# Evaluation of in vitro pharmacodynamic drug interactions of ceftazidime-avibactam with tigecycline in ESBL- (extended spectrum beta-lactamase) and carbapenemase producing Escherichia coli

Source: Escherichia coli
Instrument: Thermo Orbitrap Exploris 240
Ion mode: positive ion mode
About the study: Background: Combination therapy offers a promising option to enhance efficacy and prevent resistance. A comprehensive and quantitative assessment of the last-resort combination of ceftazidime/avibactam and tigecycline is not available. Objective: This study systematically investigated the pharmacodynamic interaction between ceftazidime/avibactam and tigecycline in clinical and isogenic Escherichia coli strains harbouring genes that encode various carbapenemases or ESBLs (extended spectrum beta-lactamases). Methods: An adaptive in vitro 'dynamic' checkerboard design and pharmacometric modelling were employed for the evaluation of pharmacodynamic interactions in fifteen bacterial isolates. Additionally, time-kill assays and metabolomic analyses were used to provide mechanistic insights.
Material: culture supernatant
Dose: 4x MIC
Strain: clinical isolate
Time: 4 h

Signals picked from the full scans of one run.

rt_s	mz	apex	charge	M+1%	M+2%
922	494.2458	8.0e5	2	45	-
922	499.7538	6.0e5	2	49	-
923	222.6556	4.8e5	2	21	-
924	383.2399	1.8e6	1	18	-
924	436.7144	8.7e5	2	43	-
924	488.5707	6.2e5	-	-	-
924	528.7747	5.6e5	2	43	-
926	234.1446	3.0e6	1	9	-
928	832.3913	4.8e5	2	94	-
929	555.2636	8.1e5	3	74	-
929	703.0179	6.8e5	3	125	-
929	87.0996	6.2e5	-	-	-
930	462.2562	2.0e6	2	42	-
930	74.0599	5.2e5	-	-	-
931	558.2748	5.6e5	2	55	-
933	215.6477	1.2e6	2	22	-
933	381.2242	1.1e6	1	21	-
933	273.0480	8.0e5	1	7	-
933	527.2810	4.9e5	-	-	-
934	150.0581	2.3e6	-	-	-
934	90.0548	1.4e6	-	-	-
934	416.2977	1.2e6	1	25	-
934	208.6525	6.7e5	2	29	-
936	547.2905	8.4e5	2	58	-
936	557.2854	5.4e5	2	48	-
938	293.1354	5.7e5	1	18	-
939	618.8067	6.7e5	2	68	-
941	72.0806	3.0e6	-	-	-
941	704.8488	5.5e5	2	77	-
942	582.2987	3.9e6	2	60	-
942	150.0581	2.3e6	-	-	-
943	186.1361	3.7e6	2	19	-
943	410.2735	7.7e5	1	23	-
943	775.5750	7.2e5	1	41	-
944	166.0861	4.4e6	-	-	-
945	70.0650	3.1e6	-	-	-
945	133.0316	6.8e5	-	-	-
946	72.0806	3.0e6	-	-	-
946	402.2820	2.6e6	1	19	-
946	150.0581	2.2e6	-	-	-
947	201.6447	1.1e6	2	22	-
947	458.7274	5.5e5	2	40	-
949	409.2303	5.1e5	1	15	-
953	70.0650	2.9e6	-	-	-
954	526.2978	3.9e6	1	24	4
955	72.0806	2.9e6	-	-	-
955	263.6527	7.4e5	2	27	-
956	70.0650	3.0e6	-	-	-
956	150.0582	2.3e6	-	-	-
957	103.1228	1.7e6	-	-	-
957	375.2730	1.4e6	-	-	-
957	271.6614	5.0e5	-	-	-
958	179.1283	3.3e6	2	19	-
958	246.1810	1.5e6	1	14	-
958	747.5439	7.5e5	1	41	-
959	396.2579	1.2e6	1	16	-
959	191.1157	5.2e5	2	26	-
959	74.0599	5.0e5	-	-	-
960	381.2241	2.0e6	1	25	-
960	132.0653	1.0e6	-	-	-
960	374.2883	7.4e5	-	-	-
960	461.3078	7.3e5	1	37	-
960	179.1284	2.4e6	-	-	-
960	225.1444	5.7e5	-	-	-
960	116.0722	5.2e5	-	-	-
961	70.0650	2.9e6	-	-	-
963	250.6575	5.7e5	-	-	-
967	72.0806	2.8e6	-	-	-
967	150.0582	2.4e6	-	-	-
967	104.0705	1.6e6	-	-	-
967	103.1228	1.4e6	-	-	-
968	201.6447	2.9e6	2	19	-
970	284.1715	2.2e6	1	14	-
971	147.1127	9.7e5	-	-	-
973	674.8386	1.1e6	2	75	-
973	413.2141	5.3e5	1	23	-
974	461.3080	1.8e6	1	21	3
975	118.0861	3.2e6	-	-	-
976	369.1259	7.6e5	1	13	10
978	72.0807	2.7e6	-	-	-
978	104.0705	1.5e6	-	-	-
978	90.0548	1.4e6	-	-	-
979	309.1717	7.2e5	2	28	-
980	388.2917	2.2e6	1	20	3
982	438.2709	1.2e6	1	25	5
982	457.2878	5.5e5	1	22	-
983	229.1478	5.9e5	2	27	-
984	312.1777	4.8e6	1	13	-
984	156.5925	7.3e5	2	15	-
985	173.1340	5.0e5	2	20	-
986	372.2604	6.0e5	1	16	-
987	72.0807	2.7e6	-	-	-
988	103.1229	1.3e6	-	-	-
988	120.0806	1.2e6	-	-	-
988	147.1126	9.8e5	-	-	-
989	150.0582	2.2e6	-	-	-
989	90.0548	1.4e6	-	-	-
990	447.2348	3.4e6	1	22	4
992	104.0705	1.3e6	-	-	-
995	90.0548	1.5e6	-	-	-
995	285.1687	8.0e5	1	5	-
996	118.0861	3.2e6	-	-	-
996	266.1610	1.3e6	1	14	-
996	306.1534	8.2e5	1	14	-
997	72.0806	2.8e6	-	-	-
998	150.0581	2.2e6	-	-	-
998	104.0705	1.4e6	-	-	-
999	413.2139	2.4e6	1	18	2
999	207.1106	6.6e5	2	15	-
1003	365.2035	5.2e5	2	33	-
1004	72.0806	2.6e6	-	-	-
1004	110.0085	1.3e6	-	-	-
1006	103.1229	1.4e6	-	-	-
1006	265.0154	8.1e5	1	23	32
1006	123.0402	6.3e5	1	13	17
1007	118.0861	3.0e6	-	-	-
1007	110.0086	2.6e6	1	3	14
1007	152.0359	1.0e6	1	11	8
1007	128.0191	9.1e5	1	14	14
1007	241.9995	7.8e5	1	25	26
1007	223.9889	7.1e5	-	-	-
1007	169.0457	6.4e5	1	7	15
1009	103.1228	1.3e6	-	-	-
1013	150.0581	2.0e6	-	-	-
1016	207.1163	4.7e5	-	-	-
1017	166.0861	4.0e6	-	-	-
1017	118.0861	3.2e6	-	-	-
1017	413.2253	2.0e6	1	21	-
1018	683.8235	9.2e5	2	64	-
1020	266.1610	1.8e6	1	14	-
1020	322.1272	8.3e5	1	13	9
1020	589.3045	5.8e5	1	39	-
1021	156.0766	3.8e6	1	7	-
1021	285.1687	1.9e6	1	8	-
1021	567.3354	7.2e5	1	31	-
1022	306.1533	1.5e6	1	13	-
1023	90.0548	1.5e6	-	-	-
1025	72.0806	2.8e6	-	-	-
1025	369.1990	5.5e5	1	16	-
1028	491.7872	1.0e6	2	46	-
1031	72.0806	2.6e6	-	-	-
1034	72.0806	2.6e6	-	-	-
1034	150.0581	2.1e6	-	-	-
1037	72.0806	2.6e6	-	-	-
1041	120.0654	1.0e6	-	-	-
1041	100.0755	7.4e5	-	-	-
1042	404.2501	1.4e6	1	19	-
1044	70.0650	2.8e6	-	-	-
1047	133.0316	6.4e5	-	-	-
1047	351.6855	5.2e5	2	26	-
1048	438.2707	2.7e6	1	23	4
1048	72.0806	2.6e6	-	-	-
1048	103.1228	1.2e6	-	-	-
1048	376.2551	5.1e5	1	19	-
1049	219.6390	6.7e5	2	27	-
1053	150.0581	2.3e6	-	-	-
1053	90.0548	1.5e6	-	-	-
1054	70.0650	2.6e6	-	-	-
1055	118.0861	3.2e6	-	-	-
1055	100.0755	7.5e5	-	-	-
1056	120.0653	1.1e6	-	-	-
1056	132.0653	9.5e5	-	-	-
1057	103.1228	1.1e6	-	-	-
1057	133.0315	6.2e5	-	-	-
1057	74.0599	4.9e5	1	7	-
1058	72.0806	2.7e6	-	-	-
1058	120.0653	9.7e5	-	-	-
1058	132.0653	9.6e5	-	-	-
1063	72.0806	2.6e6	-	-	-
1063	100.0755	6.3e5	-	-	-
1063	303.2135	4.7e5	1	15	-
1068	118.0860	3.1e6	-	-	-
1068	72.0806	2.6e6	-	-	-
1069	132.0653	9.4e5	-	-	-
1071	166.0860	4.0e6	-	-	-
1071	100.0755	7.2e5	-	-	-
1071	118.0860	3.2e6	-	-	-
1071	90.0548	1.5e6	-	-	-
1071	120.0653	1.0e6	-	-	-
1073	104.0705	1.4e6	-	-	-
1074	131.1177	7.4e5	-	-	-
1074	74.0599	4.9e5	-	-	-
1078	104.0704	1.4e6	-	-	-
1079	70.0650	3.0e6	-	-	-
1080	150.0581	2.4e6	-	-	-
1081	166.0860	4.2e6	-	-	-
1081	132.0653	9.6e5	-	-	-
1081	103.1228	9.3e5	-	-	-
1083	72.0806	2.5e6	-	-	-
1083	120.0806	1.3e6	-	-	-
1083	131.1177	7.5e5	-	-	-
1083	74.0599	4.7e5	-	-	-
1086	86.0963	5.5e6	-	-	-
1089	103.1229	7.4e5	-	-	-
1091	120.0653	1.1e6	-	-	-
1092	86.0962	5.8e6	-	-	-
1092	72.0806	2.4e6	-	-	-
1092	103.1228	7.3e5	-	-	-
1094	118.0861	2.8e6	-	-	-
1095	132.0653	9.6e5	-	-	-
